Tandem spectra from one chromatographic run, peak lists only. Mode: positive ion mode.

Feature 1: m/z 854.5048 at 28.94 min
peak_mz = np.array([184.0049, 345.2472, 613.4449, 693.5334, 695.6168, 713.6287, 730.4968, 731.6850, 748.5619, 766.5753, 775.5587, 777.6769, 793.5688, 795.6296, 811.6307, 818.6194, 820.7316, 836.6110])
rel_int = np.array([8, 6, 7, 7, 15, 29, 5, 13, 22, 14, 5, 6, 21, 60, 81, 25, 6, 100])

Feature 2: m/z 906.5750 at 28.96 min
peak_mz = np.array([392.3911, 622.5797, 674.6126, 688.6591, 716.6227, 717.6743, 721.7602, 724.7181, 728.6436, 742.6356, 746.6384, 754.6912, 760.6828, 765.7179, 834.8114, 846.8529, 847.7332, 888.7306])
rel_int = np.array([19, 20, 24, 26, 53, 48, 7, 8, 15, 11, 100, 46, 34, 8, 9, 13, 16, 97])

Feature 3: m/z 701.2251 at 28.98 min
peak_mz = np.array([184.0849, 377.0859, 432.5204, 433.2812, 559.6587, 560.5457, 589.1847, 602.6047, 641.5750, 642.5759, 644.5934, 645.2819, 646.2762, 657.3790, 668.6686, 669.5748, 682.6910, 683.6203])
rel_int = np.array([4, 19, 1, 12, 1, 2, 13, 1, 2, 1, 5, 100, 4, 1, 2, 3, 2, 5])

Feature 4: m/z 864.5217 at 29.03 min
peak_mz = np.array([341.3514, 439.4453, 533.5057, 545.5059, 559.5181, 563.5262, 571.5166, 577.5459, 656.5319, 668.5165, 674.5430, 682.5389, 686.5132, 694.5208, 704.5117, 718.5664, 723.5934, 846.6282])
rel_int = np.array([56, 24, 84, 27, 18, 51, 58, 47, 47, 49, 25, 16, 36, 31, 44, 16, 74, 100])

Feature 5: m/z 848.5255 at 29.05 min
peak_mz = np.array([341.3359, 392.3293, 457.3120, 466.3344, 533.5645, 571.4970, 577.5461, 658.5256, 668.5222, 676.5651, 688.5062, 694.5166, 707.5787, 730.6075, 798.7001, 812.6406, 816.7754, 830.6066])
rel_int = np.array([16, 77, 12, 10, 13, 20, 9, 12, 13, 24, 38, 15, 59, 19, 25, 17, 18, 100])

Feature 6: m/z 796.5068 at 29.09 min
peak_mz = np.array([184.0612, 389.2365, 390.2921, 407.3183, 433.2787, 464.3768, 512.2960, 556.4341, 573.5637, 611.6297, 637.5991, 655.5964, 737.5581, 752.6072, 753.6024, 760.5904, 777.6357, 778.6282])
rel_int = np.array([11, 6, 18, 26, 4, 3, 2, 7, 3, 5, 3, 19, 11, 3, 2, 15, 3, 100])

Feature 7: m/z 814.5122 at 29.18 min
peak_mz = np.array([184.0188, 341.4063, 390.2958, 574.4304, 591.5323, 629.6367, 655.6172, 673.0082, 673.6363, 674.6146, 753.6697, 754.6163, 755.6202, 770.6428, 778.7267, 780.5842, 795.6715, 796.6536])
rel_int = np.array([14, 7, 5, 9, 9, 5, 11, 6, 76, 4, 4, 31, 21, 10, 18, 6, 14, 100])

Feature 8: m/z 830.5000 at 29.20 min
peak_mz = np.array([183.9877, 341.3047, 392.3112, 548.2736, 590.3441, 653.6852, 671.6110, 689.5963, 712.4572, 742.5510, 760.6778, 769.6323, 771.5342, 778.6597, 794.6984, 796.6564, 798.6848, 812.6184])
rel_int = np.array([18, 10, 5, 10, 4, 8, 15, 33, 6, 15, 4, 5, 11, 7, 19, 15, 4, 100])

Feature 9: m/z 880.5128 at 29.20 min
peak_mz = np.array([98.9839, 99.0438, 109.1007, 129.0545, 155.0108, 173.0808, 184.0732, 185.0788, 201.0749, 294.3149, 341.3052, 392.2914, 395.3156, 439.3416, 696.4830, 697.5005, 739.5073, 821.4913])
rel_int = np.array([3, 9, 3, 4, 4, 43, 100, 5, 6, 6, 21, 15, 4, 22, 4, 50, 4, 20])

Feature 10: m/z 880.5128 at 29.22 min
peak_mz = np.array([341.3880, 392.3306, 439.4386, 485.5359, 489.4092, 564.5610, 612.4769, 666.6408, 697.6267, 708.6338, 720.6781, 739.6376, 820.6829, 821.6814, 837.6707, 844.6978, 848.7624, 862.7043])
rel_int = np.array([28, 98, 37, 9, 7, 14, 10, 7, 7, 10, 12, 24, 11, 100, 9, 21, 17, 79])

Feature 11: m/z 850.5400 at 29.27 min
peak_mz = np.array([392.4168, 393.4111, 394.3975, 665.6194, 678.6306, 689.5576, 690.6593, 696.6870, 709.5280, 732.6593, 752.7878, 782.7764, 791.6739, 800.6594, 807.7652, 814.7225, 818.6565, 832.6428])
rel_int = np.array([23, 11, 11, 25, 12, 10, 24, 7, 33, 16, 16, 9, 64, 11, 7, 22, 14, 100])

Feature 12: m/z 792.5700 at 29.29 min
peak_mz = np.array([184.0326, 607.7001, 633.6324, 651.5723, 652.5822, 664.6058, 669.6384, 692.6585, 694.6541, 733.5750, 734.5502, 748.9089, 749.6059, 756.6821, 760.6740, 772.6352, 774.6813, 775.8021])
rel_int = np.array([11, 2, 1, 9, 2, 1, 3, 3, 1, 3, 2, 2, 3, 21, 2, 1, 100, 2])

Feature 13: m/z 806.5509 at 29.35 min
peak_mz = np.array([184.0220, 466.3411, 516.4773, 534.4772, 566.5829, 634.6089, 650.6398, 665.7430, 688.6194, 706.6167, 718.6880, 747.6724, 756.6771, 770.7548, 771.7856, 772.7281, 774.6611, 788.6540])
rel_int = np.array([56, 9, 6, 6, 7, 7, 21, 8, 32, 67, 10, 8, 12, 8, 37, 79, 15, 100])

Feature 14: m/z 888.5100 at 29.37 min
peak_mz = np.array([341.2988, 425.4291, 465.5101, 599.6531, 604.5392, 650.5632, 656.5916, 670.6240, 703.7382, 728.6843, 742.5830, 747.7618, 770.7555, 784.6693, 829.7128, 852.8115, 856.6813, 870.6640])
rel_int = np.array([25, 10, 12, 14, 20, 26, 13, 11, 13, 14, 11, 37, 12, 11, 18, 17, 20, 100])

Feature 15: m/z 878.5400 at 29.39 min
peak_mz = np.array([183.9867, 341.4154, 521.5355, 575.6356, 594.4155, 640.4678, 666.6803, 693.7195, 695.6724, 712.6005, 737.6649, 790.7006, 819.6328, 835.6776, 842.7029, 844.7076, 846.6512, 860.6719])
rel_int = np.array([9, 11, 17, 15, 55, 24, 12, 15, 8, 37, 19, 9, 100, 16, 13, 8, 21, 70])

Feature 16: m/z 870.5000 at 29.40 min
peak_mz = np.array([120.9664, 124.9995, 145.9975, 164.0080, 184.0731, 204.0392, 341.3055, 399.0821, 427.2589, 543.2977, 569.3806, 583.3964, 587.3942, 667.3574, 686.5020, 687.5144, 729.4909, 811.4958])
rel_int = np.array([4, 4, 3, 5, 100, 4, 4, 2, 3, 2, 17, 3, 3, 8, 2, 26, 5, 3])

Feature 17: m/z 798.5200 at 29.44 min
peak_mz = np.array([183.9888, 364.3401, 390.3777, 391.3908, 392.4089, 407.2744, 435.3220, 532.3777, 546.3715, 558.4509, 613.6074, 639.6396, 657.6679, 738.5999, 739.6398, 754.6544, 762.6240, 780.6061])
rel_int = np.array([9, 2, 3, 2, 3, 7, 4, 3, 4, 3, 8, 5, 36, 2, 4, 4, 11, 100])

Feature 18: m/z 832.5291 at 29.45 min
peak_mz = np.array([95.0854, 155.0105, 184.0732, 185.0767, 267.2677, 297.1844, 299.2003, 310.3103, 315.1959, 341.3049, 395.3150, 603.4247, 639.4969, 655.4939, 657.5084, 673.5060, 691.5163, 744.4767])
rel_int = np.array([4, 5, 100, 4, 3, 3, 4, 11, 7, 67, 8, 6, 4, 4, 14, 4, 5, 4])

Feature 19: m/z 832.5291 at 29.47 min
peak_mz = np.array([310.3568, 341.3465, 492.3411, 573.5194, 591.5623, 655.7299, 657.7573, 673.6325, 691.6051, 696.6614, 714.5553, 771.7069, 778.6522, 780.6841, 789.6901, 796.6946, 798.6456, 814.6363])
rel_int = np.array([10, 37, 9, 66, 33, 22, 7, 40, 39, 13, 21, 6, 8, 11, 6, 41, 68, 100])

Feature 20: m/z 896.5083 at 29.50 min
peak_mz = np.array([95.0854, 99.0439, 109.1008, 155.0105, 171.0661, 173.0810, 184.0730, 227.1281, 267.2676, 310.3110, 341.3044, 395.3144, 439.3416, 485.3470, 625.4080, 713.4885, 749.4014, 837.4880])
rel_int = np.array([5, 7, 4, 3, 3, 7, 29, 3, 3, 5, 23, 7, 100, 7, 3, 10, 7, 9])

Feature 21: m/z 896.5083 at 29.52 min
peak_mz = np.array([341.2807, 395.3974, 439.4069, 453.4875, 485.3879, 499.4522, 562.4953, 580.4490, 583.3417, 626.6133, 640.5406, 706.4866, 724.4890, 752.4580, 755.6988, 837.6075, 864.7197, 878.6129])
rel_int = np.array([44, 8, 100, 8, 24, 11, 11, 14, 17, 10, 12, 14, 42, 8, 55, 78, 9, 37])

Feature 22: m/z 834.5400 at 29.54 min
peak_mz = np.array([184.0153, 341.3475, 342.4230, 575.5510, 593.5898, 657.6489, 675.6523, 678.5812, 693.5859, 716.5742, 775.6161, 780.7079, 782.6206, 791.6314, 798.6489, 800.6580, 802.6281, 816.6926])
rel_int = np.array([9, 12, 7, 14, 11, 10, 20, 7, 28, 13, 39, 8, 7, 9, 36, 35, 8, 100])

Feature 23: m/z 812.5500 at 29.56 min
peak_mz = np.array([183.9815, 364.2985, 431.3343, 544.4285, 572.4417, 627.6608, 629.5767, 653.5907, 671.6055, 752.6778, 753.5889, 754.6391, 768.6655, 776.7338, 779.6888, 780.7280, 794.6076, 795.5967])
rel_int = np.array([13, 3, 3, 3, 8, 3, 8, 4, 16, 6, 100, 4, 2, 9, 11, 4, 69, 3])

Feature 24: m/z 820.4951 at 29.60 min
peak_mz = np.array([99.0440, 124.9997, 129.0549, 151.1119, 173.0808, 184.0731, 185.0764, 201.0761, 219.0858, 266.2833, 364.2604, 637.4801, 661.4813, 679.4884, 697.4930, 761.4691, 777.4656, 802.5087])
rel_int = np.array([2, 2, 2, 4, 28, 100, 3, 4, 5, 6, 9, 20, 2, 10, 2, 6, 3, 2])

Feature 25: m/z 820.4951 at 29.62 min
peak_mz = np.array([184.0760, 266.2680, 296.2265, 314.1844, 342.1301, 364.3065, 457.3394, 536.4246, 580.5168, 582.4563, 635.7173, 679.6788, 760.7526, 761.7071, 777.7339, 784.6606, 788.6791, 802.6698])
rel_int = np.array([9, 8, 5, 7, 6, 100, 5, 12, 7, 9, 9, 25, 6, 40, 12, 12, 6, 98])

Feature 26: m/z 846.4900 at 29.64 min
peak_mz = np.array([183.9741, 341.3159, 390.3198, 448.3100, 620.5680, 674.5773, 686.5826, 705.6086, 728.5007, 786.7869, 787.7130, 794.7182, 796.7516, 810.6198, 812.7031, 814.7638, 828.6064, 829.6518])
rel_int = np.array([27, 14, 39, 12, 7, 8, 11, 30, 11, 11, 13, 9, 11, 20, 15, 12, 100, 8])

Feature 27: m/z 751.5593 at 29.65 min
peak_mz = np.array([125.0004, 184.0731, 185.0781, 212.7887, 218.8855, 285.2162, 313.2725, 340.2207, 341.2316, 385.7514, 402.3458, 460.0005, 512.2454, 513.2354, 569.0770, 627.4589, 643.1015, 653.4865])
rel_int = np.array([3, 100, 4, 3, 2, 3, 4, 3, 4, 2, 2, 2, 3, 3, 3, 25, 3, 4])

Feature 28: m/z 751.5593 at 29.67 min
peak_mz = np.array([184.0030, 225.0945, 314.3454, 463.3980, 467.4526, 481.4112, 495.4761, 513.3528, 610.6445, 627.6340, 653.7004, 692.5908, 693.7101, 708.3353, 715.6944, 733.6623, 734.6788, 751.5630])
rel_int = np.array([21, 2, 2, 13, 8, 100, 4, 2, 3, 7, 4, 4, 2, 2, 2, 68, 4, 7])

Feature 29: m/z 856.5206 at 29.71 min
peak_mz = np.array([184.0141, 639.6924, 657.6897, 679.7482, 681.6826, 697.7484, 715.6703, 733.7264, 768.6392, 795.8265, 796.7577, 797.7330, 802.6590, 804.7623, 813.6574, 820.6962, 822.5981, 838.7175])
rel_int = np.array([14, 14, 4, 6, 5, 21, 33, 4, 12, 4, 4, 27, 6, 6, 14, 24, 17, 100])

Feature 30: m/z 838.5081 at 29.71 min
peak_mz = np.array([104.1066, 124.9997, 146.9817, 184.0732, 185.0769, 310.3102, 321.1855, 339.1952, 341.3049, 357.2066, 654.4741, 655.4903, 679.4906, 697.5016, 715.5083, 777.4575, 779.4823, 795.4774])
rel_int = np.array([1, 2, 1, 100, 2, 1, 2, 4, 6, 1, 2, 46, 6, 19, 2, 1, 12, 3])

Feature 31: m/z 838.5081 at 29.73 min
peak_mz = np.array([183.9984, 341.3523, 653.7880, 655.5999, 661.6883, 679.6022, 697.6328, 715.7173, 738.6824, 777.5838, 778.6570, 779.6076, 780.6732, 794.7821, 795.6393, 802.6411, 806.6594, 820.6496])
rel_int = np.array([8, 3, 6, 7, 2, 19, 93, 4, 3, 8, 3, 74, 3, 4, 17, 24, 2, 100])

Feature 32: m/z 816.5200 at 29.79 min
peak_mz = np.array([184.0364, 341.4056, 392.4150, 425.3805, 548.3397, 576.4464, 657.6682, 673.7364, 674.7271, 675.6619, 676.5287, 686.6177, 716.6917, 757.6975, 780.6348, 782.7455, 798.6453, 799.3226])
rel_int = np.array([8, 1, 3, 5, 2, 3, 5, 1, 2, 20, 3, 1, 2, 1, 11, 2, 100, 3])

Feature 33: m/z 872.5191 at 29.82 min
peak_mz = np.array([183.9428, 392.3629, 481.3938, 604.3386, 687.7145, 712.6686, 731.6599, 749.6974, 754.7507, 804.7933, 812.6688, 813.6866, 822.7175, 829.7998, 836.7289, 838.7975, 840.7277, 854.7032])
rel_int = np.array([6, 36, 8, 6, 6, 7, 23, 6, 12, 7, 17, 17, 14, 8, 17, 6, 16, 100])

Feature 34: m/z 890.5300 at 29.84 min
peak_mz = np.array([184.0927, 341.3170, 559.4886, 589.5570, 597.6515, 603.4705, 606.5758, 682.6122, 694.6338, 700.6429, 730.6355, 744.6525, 749.7351, 831.7018, 840.8115, 854.8019, 858.7156, 872.7201])
rel_int = np.array([7, 16, 12, 8, 11, 7, 9, 10, 8, 13, 41, 10, 34, 9, 8, 9, 10, 100])

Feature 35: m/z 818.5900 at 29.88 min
peak_mz = np.array([184.0225, 392.4441, 427.4946, 550.5312, 633.6910, 659.6539, 677.7595, 695.7412, 700.6924, 718.7240, 759.5484, 760.6681, 764.8176, 775.5695, 782.7251, 784.7546, 786.8178, 800.7146])
rel_int = np.array([7, 2, 2, 2, 16, 2, 11, 2, 2, 2, 13, 2, 2, 6, 15, 4, 3, 100])

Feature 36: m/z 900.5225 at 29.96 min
peak_mz = np.array([341.3961, 425.4374, 585.5939, 616.5573, 640.6605, 644.4840, 679.6087, 697.6957, 715.6475, 740.5664, 754.6753, 840.6688, 841.5787, 848.6025, 864.6085, 866.7487, 868.6522, 882.6432])
rel_int = np.array([36, 45, 21, 26, 26, 14, 14, 19, 31, 23, 15, 23, 26, 19, 16, 27, 26, 100])

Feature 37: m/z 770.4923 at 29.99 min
peak_mz = np.array([184.0352, 315.2643, 364.3267, 389.3686, 407.3209, 438.4001, 469.3179, 512.3809, 530.4271, 584.7670, 585.7288, 598.6592, 611.6541, 629.6540, 726.6029, 727.6992, 734.6641, 752.6059])
rel_int = np.array([24, 7, 51, 16, 73, 4, 4, 5, 10, 5, 8, 5, 4, 41, 11, 5, 22, 100])

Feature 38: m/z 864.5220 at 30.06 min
peak_mz = np.array([341.3407, 439.4086, 479.4432, 491.4721, 515.4590, 533.4792, 545.4807, 563.4955, 571.4628, 577.5040, 602.4635, 646.4942, 656.4965, 668.4827, 686.5231, 704.5013, 723.5952, 846.5991])
rel_int = np.array([100, 60, 79, 31, 30, 58, 28, 60, 43, 61, 27, 25, 30, 52, 39, 49, 89, 75])

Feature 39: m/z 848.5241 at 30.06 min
peak_mz = np.array([121.0646, 129.0546, 149.0594, 155.0101, 163.0753, 173.0806, 177.0909, 184.0731, 185.0766, 205.0857, 248.1280, 285.1328, 294.3154, 297.1328, 341.3046, 392.2922, 395.3155, 688.4131])
rel_int = np.array([3, 4, 3, 3, 5, 5, 4, 100, 6, 5, 15, 3, 15, 4, 19, 8, 3, 3])

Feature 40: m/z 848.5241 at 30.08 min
peak_mz = np.array([341.3116, 392.3845, 448.4422, 457.3685, 571.4953, 658.5692, 670.5850, 688.5631, 694.5578, 707.6625, 732.6240, 780.6011, 789.6123, 798.7051, 812.6929, 814.7128, 816.7375, 830.6664])
rel_int = np.array([24, 70, 12, 13, 11, 12, 12, 71, 12, 30, 11, 16, 11, 14, 22, 11, 15, 100])

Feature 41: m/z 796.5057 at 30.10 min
peak_mz = np.array([184.0021, 389.3226, 390.3350, 392.4798, 405.2975, 407.3917, 433.3453, 530.4070, 556.3932, 611.7045, 637.6838, 655.6515, 737.6298, 753.6763, 760.6604, 777.9249, 778.6792, 779.6432])
rel_int = np.array([8, 4, 11, 3, 6, 15, 5, 4, 8, 4, 5, 31, 22, 3, 14, 7, 100, 3])

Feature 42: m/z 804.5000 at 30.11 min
peak_mz = np.array([124.0754, 142.0258, 184.0731, 185.0762, 239.2364, 257.1900, 282.2792, 299.2008, 313.2733, 367.2836, 373.2363, 411.3104, 451.3408, 611.4686, 629.4771, 679.4908, 745.4496, 786.4936])
rel_int = np.array([3, 2, 100, 2, 2, 12, 8, 2, 32, 5, 2, 4, 6, 10, 6, 2, 2, 2])

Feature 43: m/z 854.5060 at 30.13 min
peak_mz = np.array([120.9659, 124.9997, 146.9818, 164.0087, 184.0730, 341.3040, 345.2046, 443.2552, 583.3963, 625.4065, 643.4128, 671.4798, 695.4846, 713.4935, 723.3827, 731.5040, 795.4813, 811.4886])
rel_int = np.array([3, 5, 3, 3, 100, 3, 2, 3, 4, 22, 3, 10, 4, 14, 9, 2, 2, 1])

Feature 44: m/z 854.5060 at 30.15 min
peak_mz = np.array([184.0359, 613.5016, 669.6326, 671.6478, 695.6871, 713.6097, 730.6810, 731.6970, 748.6113, 766.5820, 793.6482, 794.6363, 795.6082, 811.5881, 818.5865, 820.6957, 822.6516, 836.6540])
rel_int = np.array([10, 8, 8, 10, 19, 26, 9, 14, 10, 12, 19, 9, 77, 59, 35, 8, 14, 100])

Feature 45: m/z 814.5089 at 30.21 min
peak_mz = np.array([183.9845, 341.3145, 390.3539, 574.4211, 629.6290, 655.5995, 658.5759, 673.6062, 674.5847, 753.5241, 754.6077, 755.6212, 770.6160, 778.6686, 780.6257, 795.8522, 796.6568, 797.2859])
rel_int = np.array([20, 7, 4, 15, 4, 11, 13, 70, 6, 6, 24, 12, 5, 25, 6, 10, 100, 4])

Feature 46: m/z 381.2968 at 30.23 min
peak_mz = np.array([109.0539, 123.0407, 185.2283, 212.2475, 225.2639, 251.1796, 263.1329, 269.2233, 271.2679, 297.1860, 307.2088, 310.1793, 321.2707, 324.3528, 325.3556, 340.2386, 353.3623, 363.3366])
rel_int = np.array([5, 4, 6, 6, 5, 6, 4, 9, 5, 4, 5, 4, 44, 4, 5, 4, 5, 100])

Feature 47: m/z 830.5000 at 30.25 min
peak_mz = np.array([184.0391, 341.3510, 392.3873, 436.3419, 439.3807, 590.3699, 650.4971, 653.6577, 658.6439, 671.6124, 689.6964, 702.6424, 771.6212, 780.7340, 794.6175, 796.7672, 798.6530, 812.6478])
rel_int = np.array([23, 9, 6, 6, 9, 9, 10, 11, 12, 9, 21, 6, 10, 9, 25, 8, 10, 100])

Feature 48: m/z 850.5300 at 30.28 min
peak_mz = np.array([341.3643, 392.4504, 393.4184, 394.4700, 665.7396, 678.5196, 690.6169, 691.7791, 709.6768, 732.6613, 752.8287, 782.8312, 790.6519, 791.7758, 800.8503, 814.7651, 818.8482, 832.6656])
rel_int = np.array([9, 14, 8, 13, 29, 12, 33, 10, 25, 46, 15, 14, 8, 44, 26, 39, 28, 100])

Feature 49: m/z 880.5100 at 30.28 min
peak_mz = np.array([95.0851, 99.0436, 124.9996, 129.0546, 173.0807, 184.0730, 185.0767, 186.0777, 294.3148, 341.3044, 392.2921, 395.3166, 439.3416, 609.4104, 651.4227, 697.4996, 733.4008, 739.5134])
rel_int = np.array([3, 5, 5, 3, 24, 100, 10, 3, 9, 9, 6, 3, 9, 8, 4, 32, 5, 4])

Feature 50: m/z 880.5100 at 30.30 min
peak_mz = np.array([341.3574, 392.3437, 439.4468, 562.4204, 595.6003, 596.5645, 695.7302, 708.6524, 713.5668, 714.5821, 720.5916, 739.6349, 821.6536, 837.7175, 844.7538, 846.6827, 848.7277, 862.6276])
rel_int = np.array([24, 91, 33, 13, 13, 16, 12, 20, 12, 19, 9, 28, 100, 14, 15, 9, 14, 74])

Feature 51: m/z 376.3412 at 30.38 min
peak_mz = np.array([122.9580, 177.0164, 204.0161, 220.0580, 244.0865, 255.8257, 276.3324, 305.3009, 316.3062, 319.2686, 320.2077, 332.2853, 335.8994, 340.8876, 357.4273, 358.3775, 359.3655, 360.7999])
rel_int = np.array([6, 6, 6, 6, 6, 7, 8, 7, 6, 7, 5, 8, 7, 11, 5, 37, 100, 5])

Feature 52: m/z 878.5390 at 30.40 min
peak_mz = np.array([184.1079, 341.3835, 521.6101, 575.5981, 594.4821, 620.6320, 640.4767, 666.5624, 688.5970, 693.6496, 712.5042, 737.7088, 818.8290, 819.6870, 835.5757, 842.6937, 846.5507, 860.6444])
rel_int = np.array([13, 7, 25, 21, 100, 5, 47, 32, 7, 8, 87, 11, 7, 56, 10, 7, 8, 39])

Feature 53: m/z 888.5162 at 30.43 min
peak_mz = np.array([341.3525, 465.4983, 545.5203, 557.6566, 588.5358, 599.5142, 604.5095, 629.6626, 668.5192, 670.5552, 698.6365, 712.6762, 734.7770, 747.6963, 770.6238, 829.7134, 852.7183, 870.6512])
rel_int = np.array([38, 12, 87, 17, 12, 14, 12, 21, 46, 18, 14, 16, 12, 72, 20, 18, 15, 100])

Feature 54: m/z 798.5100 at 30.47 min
peak_mz = np.array([183.9628, 364.3499, 390.3064, 391.2839, 392.4317, 407.2361, 409.3873, 435.3340, 558.4816, 613.6866, 639.5443, 657.6124, 738.6138, 739.6174, 754.5607, 762.6459, 779.6877, 780.6379])
rel_int = np.array([19, 3, 4, 3, 6, 11, 3, 14, 5, 7, 5, 30, 3, 5, 8, 15, 8, 100])

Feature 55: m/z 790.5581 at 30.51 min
peak_mz = np.array([183.9708, 605.6887, 649.7968, 650.5689, 664.6274, 676.5753, 690.5770, 754.5762, 756.6700, 771.7047, 772.6614, 773.6842])
rel_int = np.array([27, 6, 5, 30, 1, 2, 99, 5, 1, 6, 100, 1])

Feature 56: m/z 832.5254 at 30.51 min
peak_mz = np.array([95.0852, 104.1066, 124.9996, 184.0730, 185.0768, 299.2004, 315.1965, 317.2121, 341.3044, 395.3150, 439.3411, 639.4980, 657.5082, 673.5034, 691.5162])
rel_int = np.array([1, 1, 2, 100, 3, 2, 1, 1, 13, 3, 1, 2, 10, 1, 1])

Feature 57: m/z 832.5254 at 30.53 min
peak_mz = np.array([184.0308, 341.3652, 562.5704, 573.5233, 591.5707, 655.6642, 657.6849, 673.6676, 682.6261, 691.6698, 714.6824, 778.7197, 780.6801, 796.6813, 797.8016, 798.7029, 800.6892, 814.6987])
rel_int = np.array([16, 29, 15, 16, 12, 14, 12, 41, 11, 34, 9, 10, 19, 38, 8, 65, 11, 100])

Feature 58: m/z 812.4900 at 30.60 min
peak_mz = np.array([184.0016, 364.3454, 431.3824, 572.5189, 627.6708, 629.6625, 640.5951, 653.6629, 671.7060, 752.6801, 753.6160, 754.5051, 776.6649, 778.7654, 779.6581, 780.6440, 793.5865, 794.6650])
rel_int = np.array([11, 6, 2, 4, 4, 8, 4, 5, 29, 13, 100, 3, 9, 4, 31, 14, 4, 83])

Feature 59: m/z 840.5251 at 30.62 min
peak_mz = np.array([183.9924, 341.3112, 392.4028, 572.4465, 574.5109, 655.6590, 657.6274, 663.6795, 681.6442, 699.6499, 779.6535, 781.5909, 786.6326, 796.6770, 797.6719, 804.6568, 808.7252, 822.6980])
rel_int = np.array([8, 5, 3, 3, 6, 8, 4, 5, 10, 42, 6, 35, 4, 3, 10, 21, 3, 100])

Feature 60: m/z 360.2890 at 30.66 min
peak_mz = np.array([123.1107, 145.1683, 162.2076, 173.1151, 174.1562, 185.2260, 188.1701, 201.2270, 210.1790, 215.1718, 216.2664, 270.3140, 273.3025, 284.3114, 287.2583, 312.3553, 343.3643, 344.3235])
rel_int = np.array([10, 11, 19, 11, 18, 19, 11, 12, 18, 11, 23, 40, 19, 13, 19, 46, 100, 73])

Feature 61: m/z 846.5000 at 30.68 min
peak_mz = np.array([184.0450, 341.3989, 390.3276, 620.5618, 661.8121, 687.7719, 688.7095, 705.6532, 756.6266, 774.6931, 786.7470, 787.6935, 794.8031, 796.6724, 810.7192, 812.7917, 814.6510, 828.7363])
rel_int = np.array([28, 10, 32, 20, 9, 8, 8, 33, 10, 11, 14, 25, 7, 14, 22, 20, 11, 100])

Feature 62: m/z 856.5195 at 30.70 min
peak_mz = np.array([183.9929, 310.3448, 341.3213, 639.7046, 663.7061, 679.5976, 681.7375, 697.6417, 715.7242, 761.5969, 795.6740, 797.6243, 802.6387, 804.6212, 813.6691, 820.7503, 822.7430, 838.6950])
rel_int = np.array([12, 8, 18, 4, 5, 6, 4, 16, 29, 4, 4, 12, 4, 9, 8, 30, 15, 100])

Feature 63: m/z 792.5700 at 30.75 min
peak_mz = np.array([184.0114, 607.7407, 633.6902, 650.9277, 651.6056, 652.5272, 660.5204, 669.6483, 690.6436, 691.5923, 692.5841, 695.7976, 733.5626, 734.5956, 749.6834, 756.6181, 760.5662, 774.6548])
rel_int = np.array([18, 3, 3, 3, 11, 9, 4, 4, 3, 11, 43, 3, 4, 6, 4, 25, 5, 100])

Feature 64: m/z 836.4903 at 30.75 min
peak_mz = np.array([124.9997, 164.0072, 184.0731, 185.0775, 239.2374, 313.2733, 341.3032, 367.2769, 411.3104, 443.2524, 653.4737, 677.4749, 695.4847, 705.3669, 713.4954, 775.4545, 777.4670, 793.4597])
rel_int = np.array([3, 2, 99, 2, 2, 4, 2, 2, 16, 2, 100, 6, 37, 2, 7, 3, 27, 13])

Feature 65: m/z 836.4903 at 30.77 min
peak_mz = np.array([184.1167, 313.3111, 411.3963, 552.4974, 651.6599, 653.6768, 670.5539, 677.6718, 695.5908, 713.6212, 775.5932, 777.5687, 778.7636, 786.5697, 793.6010, 800.6438, 802.6043, 818.6476])
rel_int = np.array([5, 7, 18, 5, 14, 7, 5, 4, 27, 10, 5, 100, 5, 4, 41, 18, 5, 44])

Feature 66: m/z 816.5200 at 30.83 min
peak_mz = np.array([183.9985, 307.1379, 341.3362, 392.3459, 407.3495, 425.2347, 448.3564, 530.4188, 548.3557, 657.6044, 674.7205, 675.6180, 676.5485, 716.5753, 780.6164, 782.7433, 798.6316, 799.6686])
rel_int = np.array([12, 3, 2, 3, 2, 2, 2, 2, 2, 5, 2, 16, 9, 19, 9, 2, 100, 11])

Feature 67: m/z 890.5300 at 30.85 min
peak_mz = np.array([341.3073, 425.3771, 479.3799, 547.5273, 559.4097, 589.5999, 603.6274, 606.5548, 672.5246, 682.5184, 694.4885, 700.5579, 730.5756, 738.5653, 749.6323, 831.6815, 858.7046, 872.6439])
rel_int = np.array([21, 8, 10, 9, 19, 10, 10, 11, 8, 13, 15, 11, 26, 11, 30, 10, 11, 100])

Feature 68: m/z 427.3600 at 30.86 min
peak_mz = np.array([111.0436, 113.0964, 151.0751, 165.0908, 175.0748, 177.0913, 179.1065, 189.0907, 191.1065, 203.1064, 205.1220, 217.1228, 219.1375, 231.1373, 385.3106, 399.3260, 412.3318, 427.3566])
rel_int = np.array([2, 2, 2, 67, 2, 2, 2, 3, 5, 5, 8, 2, 2, 2, 2, 2, 3, 100])

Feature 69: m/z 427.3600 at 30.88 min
peak_mz = np.array([165.0318, 179.1325, 189.0381, 191.1056, 203.1405, 205.0688, 219.1275, 269.2091, 287.1546, 315.2127, 345.4287, 367.4291, 369.3979, 371.4045, 385.4068, 399.3681, 409.3067, 412.3918])
rel_int = np.array([100, 8, 8, 10, 7, 17, 11, 34, 10, 12, 8, 10, 15, 14, 11, 14, 23, 8])

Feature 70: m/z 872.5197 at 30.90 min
peak_mz = np.array([184.0716, 392.3514, 481.3787, 682.7426, 687.7717, 700.7096, 712.6094, 731.6902, 754.6478, 812.8294, 813.6832, 814.6336, 822.7362, 829.7317, 836.8428, 838.7207, 840.7755, 854.6911])
rel_int = np.array([10, 33, 9, 7, 8, 7, 9, 20, 8, 20, 38, 7, 17, 7, 9, 8, 16, 100])

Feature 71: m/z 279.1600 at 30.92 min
peak_mz = np.array([113.0768, 123.0715, 133.1636, 135.0803, 139.0285, 149.0907, 167.0338, 177.1918, 180.1233, 205.0428, 218.9608, 219.9225, 221.1747, 233.2731, 237.1148, 243.1794, 251.0394, 262.1111])
rel_int = np.array([4, 4, 5, 4, 2, 25, 10, 3, 2, 100, 2, 4, 2, 7, 5, 3, 6, 4])

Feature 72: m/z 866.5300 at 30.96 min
peak_mz = np.array([341.3081, 342.3734, 440.4305, 479.5735, 480.4885, 481.4782, 493.4877, 553.6096, 604.5444, 616.4834, 622.5542, 648.5596, 659.5057, 676.5168, 681.6588, 725.6719, 807.6006, 848.6985])
rel_int = np.array([31, 31, 17, 16, 31, 73, 21, 22, 29, 16, 17, 15, 20, 20, 17, 100, 36, 75])

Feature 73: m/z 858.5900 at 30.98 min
peak_mz = np.array([184.0076, 341.3867, 548.4234, 574.4467, 590.4514, 599.6305, 617.5929, 673.7458, 699.6935, 717.7934, 740.6790, 797.7104, 799.6846, 806.7452, 822.6992, 824.5892, 840.7199, 841.8000])
rel_int = np.array([11, 6, 7, 4, 6, 8, 4, 3, 11, 13, 4, 4, 12, 4, 28, 18, 100, 4])

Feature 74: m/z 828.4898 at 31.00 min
peak_mz = np.array([184.0610, 341.3990, 557.6548, 587.6338, 611.6320, 643.7244, 669.7289, 680.6302, 687.7458, 710.5551, 730.8051, 751.7126, 769.6519, 778.7398, 784.7385, 792.6528, 796.7932, 810.6688])
rel_int = np.array([23, 5, 22, 7, 8, 16, 13, 23, 44, 10, 5, 7, 44, 7, 8, 27, 24, 100])

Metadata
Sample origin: Papio anubis
MS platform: LTQ Orbitrap Velos (Thermo Scientific)
This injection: material: fetal cardiac tissue
Data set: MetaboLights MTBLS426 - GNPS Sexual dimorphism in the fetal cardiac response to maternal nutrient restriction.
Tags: Papio anubis
